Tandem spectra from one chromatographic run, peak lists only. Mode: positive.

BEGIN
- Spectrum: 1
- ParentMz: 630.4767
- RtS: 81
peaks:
389.2669 ... 16
413.2699 ... 63
454.1748 ... 9
498.4014 ... 19
530.2332 ... 28
530.2773 ... 14
530.3275 ... 10
554.2888 ... 45
605.3240 ... 100
630.4859 ... 28
END

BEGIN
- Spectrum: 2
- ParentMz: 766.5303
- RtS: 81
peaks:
177.1117 ... 4
547.3319 ... 18
605.3265 ... 5
634.4512 ... 13
732.5486 ... 100
766.5323 ... 11
END

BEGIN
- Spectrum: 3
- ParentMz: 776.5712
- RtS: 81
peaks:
133.0850 ... 5
177.1114 ... 4
547.3314 ... 11
591.3541 ... 11
605.3174 ... 4
634.4533 ... 8
732.5474 ... 75
766.5347 ... 16
776.5739 ... 100
END

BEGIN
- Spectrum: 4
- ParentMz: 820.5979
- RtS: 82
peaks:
133.0844 ... 5
177.1110 ... 4
547.3337 ... 8
591.3587 ... 14
634.4520 ... 5
635.3783 ... 6
732.5460 ... 48
766.5337 ... 10
776.5751 ... 100
820.5993 ... 70
END

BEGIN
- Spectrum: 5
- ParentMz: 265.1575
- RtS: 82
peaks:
115.0514 ... 5
129.0695 ... 3
131.0853 ... 9
149.0235 ... 100
159.0801 ... 14
179.1052 ... 5
235.1667 ... 21
END

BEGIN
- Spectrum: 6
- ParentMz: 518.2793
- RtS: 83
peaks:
88.1127 ... 8
159.0636 ... 8
184.0725 ... 99
301.1429 ... 13
369.2077 ... 3
381.2935 ... 6
400.3431 ... 52
441.3222 ... 3
496.3390 ... 100
END

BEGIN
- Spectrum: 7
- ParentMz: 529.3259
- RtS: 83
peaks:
59.0629 ... 11
159.0635 ... 10
184.0731 ... 54
301.1394 ... 12
381.3030 ... 16
400.3419 ... 41
496.3406 ... 100
518.3240 ... 31
518.3834 ... 8
529.3259 ... 28
END

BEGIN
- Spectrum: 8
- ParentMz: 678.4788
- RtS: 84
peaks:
133.0856 ... 3
177.1111 ... 3
459.2819 ... 25
590.4302 ... 9
644.4940 ... 100
678.4769 ... 13
END

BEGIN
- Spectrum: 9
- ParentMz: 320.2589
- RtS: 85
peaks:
149.0227 ... 62
150.0256 ... 87
151.0293 ... 100
152.0637 ... 4
207.0906 ... 20
251.0470 ... 4
251.1833 ... 5
251.2014 ... 6
281.1615 ... 12
320.2607 ... 8
END

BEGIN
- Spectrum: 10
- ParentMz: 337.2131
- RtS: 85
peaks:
59.0629 ... 100
149.0239 ... 13
150.0250 ... 18
151.0274 ... 18
206.0925 ... 3
207.0945 ... 5
281.1420 ... 3
281.1653 ... 4
END

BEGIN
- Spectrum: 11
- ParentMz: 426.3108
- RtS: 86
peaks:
133.0629 ... 16
135.0790 ... 11
207.1018 ... 20
263.1235 ... 16
296.2928 ... 14
317.1152 ... 10
397.2022 ... 100
397.2676 ... 13
399.2453 ... 50
399.3097 ... 15
END

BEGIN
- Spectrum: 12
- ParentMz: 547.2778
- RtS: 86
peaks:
59.0638 ... 31
119.0865 ... 30
359.2078 ... 29
397.2013 ... 39
485.3476 ... 67
489.2246 ... 97
502.2892 ... 28
502.3697 ... 100
530.3803 ... 26
547.2739 ... 86
END

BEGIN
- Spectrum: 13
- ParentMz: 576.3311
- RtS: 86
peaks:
184.0726 ... 28
249.1156 ... 21
485.3479 ... 42
489.2296 ... 91
502.3745 ... 100
530.3734 ... 44
547.2695 ... 76
547.3026 ... 22
547.3885 ... 99
547.4141 ... 29
END

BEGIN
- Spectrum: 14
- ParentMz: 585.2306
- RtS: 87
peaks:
397.2050 ... 15
485.3463 ... 25
489.2278 ... 29
502.2935 ... 9
502.3724 ... 46
506.2629 ... 10
530.3759 ... 22
547.2800 ... 41
547.4027 ... 87
585.2258 ... 100
END

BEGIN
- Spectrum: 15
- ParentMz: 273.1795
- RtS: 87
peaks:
59.0619 ... 6
69.0720 ... 2
121.0241 ... 2
129.0681 ... 7
141.0674 ... 3
143.0694 ... 4
149.0232 ... 74
273.1771 ... 100
END

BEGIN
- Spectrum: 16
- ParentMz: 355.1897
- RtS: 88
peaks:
149.0223 ... 9
240.2690 ... 15
317.1160 ... 15
332.3312 ... 100
END

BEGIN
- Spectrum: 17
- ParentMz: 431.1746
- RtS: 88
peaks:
332.3305 ... 12
341.0947 ... 3
358.3672 ... 100
431.1718 ... 14
END

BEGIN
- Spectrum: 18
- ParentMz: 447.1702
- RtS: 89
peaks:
223.0527 ... 3
303.1819 ... 4
332.3307 ... 12
358.3674 ... 100
375.1135 ... 4
431.1727 ... 25
447.1713 ... 33
END

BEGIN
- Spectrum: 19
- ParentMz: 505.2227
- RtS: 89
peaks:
59.0616 ... 12
223.0506 ... 6
259.0118 ... 6
285.1725 ... 8
303.1829 ... 7
332.3305 ... 10
358.3667 ... 100
431.1742 ... 25
447.1699 ... 45
505.2290 ... 8
END

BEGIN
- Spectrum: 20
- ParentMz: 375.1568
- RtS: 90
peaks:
133.0628 ... 8
142.0773 ... 12
157.0999 ... 24
173.0564 ... 15
189.1259 ... 39
225.0889 ... 8
297.2442 ... 4
314.3398 ... 100
361.1773 ... 38
375.1552 ... 14
END

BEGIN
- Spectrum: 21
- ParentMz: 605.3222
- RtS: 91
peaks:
59.0618 ... 7
371.2271 ... 34
522.3557 ... 5
539.4125 ... 4
556.4434 ... 100
561.3958 ... 69
605.3221 ... 34
END

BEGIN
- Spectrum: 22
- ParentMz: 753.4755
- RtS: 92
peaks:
547.3326 ... 17
556.4427 ... 7
561.3983 ... 4
605.3275 ... 5
605.4227 ... 10
621.3987 ... 24
732.5484 ... 100
753.4715 ... 18
END

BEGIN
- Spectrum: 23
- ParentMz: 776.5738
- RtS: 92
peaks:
547.3339 ... 14
556.4443 ... 5
561.3941 ... 4
591.3701 ... 3
605.3091 ... 3
605.4290 ... 8
621.3973 ... 22
732.5485 ... 100
753.4730 ... 28
776.5736 ... 50
END

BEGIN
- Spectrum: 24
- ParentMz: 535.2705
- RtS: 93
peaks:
59.0624 ... 8
313.2762 ... 5
327.2028 ... 18
381.3018 ... 6
459.2487 ... 52
495.3927 ... 6
496.3384 ... 14
512.4153 ... 60
518.3240 ... 100
END

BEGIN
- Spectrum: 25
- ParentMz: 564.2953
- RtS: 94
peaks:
119.0862 ... 28
327.2036 ... 15
459.2496 ... 48
496.3423 ... 13
512.4163 ... 60
518.3203 ... 100
535.2819 ... 36
535.3443 ... 13
547.2714 ... 34
564.3015 ... 18
END

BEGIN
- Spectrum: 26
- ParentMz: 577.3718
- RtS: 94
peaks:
327.2048 ... 6
459.2452 ... 18
496.3385 ... 6
512.4164 ... 27
518.3211 ... 43
518.3820 ... 5
535.2765 ... 17
547.2690 ... 21
564.3077 ... 12
577.3690 ... 100
END

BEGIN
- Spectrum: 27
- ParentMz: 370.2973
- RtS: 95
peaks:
133.0639 ... 5
142.0767 ... 15
157.1005 ... 58
199.1687 ... 12
203.1411 ... 11
227.1288 ... 15
261.2414 ... 8
273.2021 ... 6
287.2207 ... 11
346.2744 ... 100
END

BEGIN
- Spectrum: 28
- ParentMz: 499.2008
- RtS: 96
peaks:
165.0302 ... 14
183.0407 ... 22
229.0010 ... 49
283.1749 ... 33
435.1682 ... 78
451.3618 ... 16
457.1514 ... 26
468.3882 ... 75
477.2160 ... 33
499.1972 ... 100
END

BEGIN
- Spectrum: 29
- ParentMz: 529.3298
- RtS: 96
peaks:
59.0621 ... 10
229.0004 ... 16
283.1747 ... 13
435.1716 ... 35
457.1528 ... 40
468.3900 ... 36
477.2176 ... 15
499.1956 ... 100
499.3536 ... 18
529.3290 ... 19
END

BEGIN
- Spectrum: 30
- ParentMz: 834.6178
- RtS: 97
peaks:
133.0847 ... 5
435.1709 ... 8
457.1524 ... 7
468.3904 ... 10
499.1991 ... 21
499.3565 ... 4
529.3245 ... 7
533.3444 ... 66
635.3846 ... 10
834.6131 ... 100
END

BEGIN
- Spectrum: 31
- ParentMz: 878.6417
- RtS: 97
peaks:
133.0853 ... 3
177.1122 ... 4
457.1504 ... 4
468.3899 ... 5
499.1971 ... 11
533.3417 ... 37
635.3829 ... 9
679.4108 ... 4
834.6158 ... 100
878.6430 ... 58
END

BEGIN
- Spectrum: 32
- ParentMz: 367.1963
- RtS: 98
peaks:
56.9680 ... 3
88.1118 ... 20
89.1155 ... 8
119.0187 ... 2
219.0659 ... 3
279.0986 ... 1
322.3074 ... 2
337.2144 ... 12
337.2674 ... 2
367.1954 ... 100
END

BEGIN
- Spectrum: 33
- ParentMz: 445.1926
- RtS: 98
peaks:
140.9870 ... 4
223.0551 ... 6
225.0438 ... 6
337.2080 ... 6
367.1932 ... 100
367.2486 ... 5
389.1293 ... 11
431.2108 ... 73
431.3223 ... 9
445.1879 ... 43
END

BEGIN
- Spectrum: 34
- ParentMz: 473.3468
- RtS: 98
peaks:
59.0624 ... 26
313.2732 ... 12
367.1962 ... 17
389.1296 ... 5
431.2138 ... 15
445.1911 ... 17
445.2913 ... 14
454.1706 ... 7
454.2946 ... 18
473.3447 ... 100
END

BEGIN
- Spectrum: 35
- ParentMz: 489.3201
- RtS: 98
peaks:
313.2733 ... 7
367.1940 ... 9
431.2086 ... 7
445.1878 ... 8
445.2877 ... 4
454.1743 ... 3
454.2914 ... 10
473.2617 ... 43
473.3437 ... 100
489.3169 ... 54
END

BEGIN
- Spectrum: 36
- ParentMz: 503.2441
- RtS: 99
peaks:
59.0628 ... 10
313.2767 ... 5
431.2187 ... 8
445.1908 ... 6
445.2857 ... 6
454.2879 ... 5
473.2623 ... 29
473.3432 ... 100
489.3145 ... 76
503.2421 ... 16
END

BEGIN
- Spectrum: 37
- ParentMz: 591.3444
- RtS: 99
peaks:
59.0615 ... 8
237.1640 ... 10
473.3457 ... 23
489.3162 ... 16
503.2336 ... 5
517.3708 ... 100
533.2864 ... 25
550.3126 ... 19
550.3461 ... 7
591.3429 ... 30
END

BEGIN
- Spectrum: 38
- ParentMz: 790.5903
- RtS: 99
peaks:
133.0850 ... 5
177.1099 ... 5
415.2525 ... 3
547.3296 ... 17
591.3572 ... 13
600.4669 ... 22
746.5643 ... 89
790.5897 ... 100
END

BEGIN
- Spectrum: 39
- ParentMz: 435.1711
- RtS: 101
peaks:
183.0405 ... 5
229.0024 ... 6
239.1485 ... 24
314.3445 ... 5
407.3362 ... 13
424.3642 ... 26
429.2304 ... 4
429.3195 ... 100
435.1742 ... 12
END

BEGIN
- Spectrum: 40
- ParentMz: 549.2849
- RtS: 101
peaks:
59.0625 ... 17
184.0733 ... 26
339.2916 ... 3
435.1786 ... 4
485.2695 ... 9
504.3566 ... 6
510.3585 ... 42
522.3555 ... 100
544.3400 ... 22
549.2867 ... 43
END

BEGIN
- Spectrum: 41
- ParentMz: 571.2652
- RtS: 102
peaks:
133.0857 ... 4
177.1119 ... 5
371.2263 ... 31
510.3553 ... 10
522.3542 ... 22
539.4166 ... 11
544.3307 ... 7
549.2886 ... 14
556.4408 ... 100
571.2634 ... 19
END

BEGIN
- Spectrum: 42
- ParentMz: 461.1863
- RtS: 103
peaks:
151.1545 ... 21
282.2765 ... 100
283.1750 ... 31
283.2630 ... 49
294.1963 ... 23
311.2083 ... 31
311.2936 ... 40
317.1969 ... 22
433.1518 ... 28
461.1867 ... 46
END

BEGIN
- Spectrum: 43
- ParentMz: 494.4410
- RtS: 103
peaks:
88.1134 ... 62
229.0044 ... 42
433.1535 ... 63
435.1684 ... 63
461.1874 ... 92
461.2214 ... 86
471.2716 ... 100
471.3663 ... 76
471.4073 ... 46
477.2224 ... 59
END

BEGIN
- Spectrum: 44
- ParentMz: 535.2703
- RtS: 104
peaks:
59.0628 ... 49
327.2938 ... 10
457.1533 ... 13
473.2677 ... 24
493.3475 ... 7
496.3402 ... 15
513.4208 ... 19
515.1739 ... 21
532.3358 ... 76
535.2713 ... 100
END

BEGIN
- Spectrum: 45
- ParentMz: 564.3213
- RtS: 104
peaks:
88.1134 ... 14
327.2885 ... 6
457.1561 ... 8
473.2668 ... 14
496.3371 ... 8
513.4205 ... 11
515.1736 ... 16
532.3407 ... 40
535.2689 ... 100
564.3212 ... 17
END

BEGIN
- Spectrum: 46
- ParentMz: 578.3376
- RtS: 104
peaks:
473.2689 ... 14
496.3501 ... 12
513.4230 ... 10
515.1802 ... 14
532.3376 ... 51
535.2701 ... 100
547.2637 ... 10
564.3120 ... 10
564.3395 ... 24
578.3381 ... 10
END

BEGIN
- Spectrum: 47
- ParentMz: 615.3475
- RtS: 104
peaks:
59.0632 ... 16
133.0861 ... 20
415.2545 ... 17
416.2534 ... 19
473.2657 ... 14
532.3398 ... 44
535.2681 ... 100
564.3281 ... 31
578.3315 ... 13
615.3462 ... 79
END

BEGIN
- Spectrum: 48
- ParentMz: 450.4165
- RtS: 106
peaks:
88.1132 ... 6
133.0855 ... 6
151.0953 ... 4
177.1112 ... 7
195.1226 ... 100
363.3074 ... 75
366.2587 ... 3
380.3365 ... 28
433.1458 ... 3
END

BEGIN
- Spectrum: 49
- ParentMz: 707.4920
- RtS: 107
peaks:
133.0847 ... 4
177.1118 ... 4
415.2539 ... 30
597.4561 ... 3
614.4845 ... 100
707.4905 ... 23
END

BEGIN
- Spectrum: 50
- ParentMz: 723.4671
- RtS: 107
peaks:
415.2532 ... 25
614.4836 ... 100
707.4888 ... 60
723.4653 ... 51
END

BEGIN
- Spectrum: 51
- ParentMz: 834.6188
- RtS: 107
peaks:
133.0845 ... 4
177.1093 ... 3
415.2547 ... 14
597.4540 ... 3
614.4837 ... 71
635.3831 ... 9
707.4941 ... 45
723.4700 ... 72
834.6168 ... 100
END

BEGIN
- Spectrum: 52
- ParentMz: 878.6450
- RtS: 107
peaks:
133.0841 ... 3
415.2527 ... 8
614.4862 ... 37
635.3832 ... 9
707.4938 ... 24
723.4650 ... 47
834.6216 ... 100
878.6483 ... 15
END

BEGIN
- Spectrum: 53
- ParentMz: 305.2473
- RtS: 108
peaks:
59.0659 ... 13
133.0645 ... 16
149.1336 ... 12
171.0150 ... 15
173.0405 ... 27
285.0574 ... 23
285.0926 ... 17
285.1347 ... 34
285.1661 ... 100
285.2314 ... 40
END

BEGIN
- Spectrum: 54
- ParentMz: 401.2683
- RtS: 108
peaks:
59.0633 ... 11
151.0960 ... 100
319.2844 ... 44
322.2739 ... 36
336.3092 ... 31
377.1704 ... 19
377.2443 ... 12
377.3000 ... 40
377.3376 ... 17
401.2665 ... 66
END

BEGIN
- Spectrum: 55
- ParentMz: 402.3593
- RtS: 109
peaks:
151.0964 ... 80
283.2625 ... 96
317.2036 ... 45
319.2843 ... 77
322.2708 ... 54
336.3123 ... 59
343.1942 ... 100
377.1686 ... 37
377.3033 ... 32
402.3577 ... 95
END

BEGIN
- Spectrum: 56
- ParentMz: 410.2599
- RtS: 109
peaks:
135.0101 ... 35
283.2637 ... 91
319.2799 ... 59
336.3159 ... 36
343.1964 ... 99
377.3053 ... 47
401.2652 ... 100
402.2768 ... 34
402.3546 ... 54
402.3731 ... 29
END

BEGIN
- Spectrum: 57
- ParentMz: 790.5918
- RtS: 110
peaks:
133.0859 ... 4
177.1127 ... 3
547.3325 ... 17
570.4598 ... 10
591.3546 ... 5
679.4341 ... 12
746.5635 ... 100
790.5870 ... 48
END

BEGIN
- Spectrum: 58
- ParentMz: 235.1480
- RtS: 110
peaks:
57.0662 ... 5
57.0722 ... 21
179.1094 ... 42
190.0709 ... 10
205.0943 ... 19
205.1104 ... 5
218.1079 ... 4
219.1315 ... 7
220.1276 ... 100
235.1459 ... 74
END

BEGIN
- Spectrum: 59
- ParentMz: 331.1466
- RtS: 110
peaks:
131.0821 ... 3
149.0230 ... 7
179.1020 ... 3
205.0984 ... 10
219.1186 ... 4
220.1243 ... 63
235.1487 ... 100
314.1506 ... 5
331.1470 ... 7
END

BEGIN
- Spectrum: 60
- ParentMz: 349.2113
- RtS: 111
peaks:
205.1028 ... 6
220.1254 ... 37
235.1485 ... 49
236.1528 ... 7
331.1449 ... 6
331.2175 ... 4
341.0919 ... 7
341.1492 ... 4
341.2660 ... 100
349.2147 ... 46
END

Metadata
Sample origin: Mus musculus
This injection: time: 1 year old; genotype: Abca1/Abcg1 double knockout, cone specific; material: retinal tissue
Data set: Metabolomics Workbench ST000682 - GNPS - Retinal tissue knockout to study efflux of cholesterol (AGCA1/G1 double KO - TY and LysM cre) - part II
